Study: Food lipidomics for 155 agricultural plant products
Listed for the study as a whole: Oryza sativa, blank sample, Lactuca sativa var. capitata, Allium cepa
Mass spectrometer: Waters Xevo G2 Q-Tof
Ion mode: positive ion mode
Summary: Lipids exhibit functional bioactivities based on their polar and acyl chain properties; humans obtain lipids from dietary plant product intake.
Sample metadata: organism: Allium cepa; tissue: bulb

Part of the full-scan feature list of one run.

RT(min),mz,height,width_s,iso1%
5.81,844.617,5.4e2,3,-
5.81,709.602,3.8e2,2,-
5.81,835.650,3.8e2,2,-
5.81,972.774,2.8e2,1,-
5.81,338.333,2.8e2,2,-
5.81,392.272,8.9e2,2,-
5.81,873.649,8.5e2,5,-
5.81,1006.789,4.9e2,2,-
5.81,279.160,4.1e2,6,-
5.81,1035.817,2.9e2,2,-
5.82,847.634,6.8e2,2,-
5.82,888.548,5.6e2,2,-
5.82,915.546,3.2e2,1,-
5.82,427.374,2.9e2,6,-
5.82,383.366,2.9e2,2,-
5.82,419.303,2.6e2,2,-
5.83,992.767,7.6e2,2,49
5.83,830.659,4.6e2,2,-
5.83,844.581,3.9e2,1,-
5.83,692.641,3.1e2,2,-
5.84,671.458,4.8e2,3,-
5.84,904.756,4.0e2,3,-
5.84,874.650,4.0e2,4,-
5.84,1010.780,3.0e2,5,-
5.84,805.668,8.5e2,3,-
5.84,761.578,7.9e2,7,-
5.84,803.651,6.7e2,1,-
5.84,683.595,6.3e2,3,-
5.84,816.632,4.6e2,2,-
5.84,129.104,4.3e2,2,-
5.84,857.711,4.0e2,2,-
5.85,392.285,8.9e2,2,-
5.85,814.627,6.8e2,3,-
5.85,785.571,6.1e2,1,-
5.85,279.165,4.9e2,3,-
5.85,338.342,4.4e2,8,-
5.85,579.554,4.3e2,2,-
5.85,693.454,2.9e2,7,-
5.86,782.555,5.6e2,3,-
5.86,845.604,2.7e2,3,-
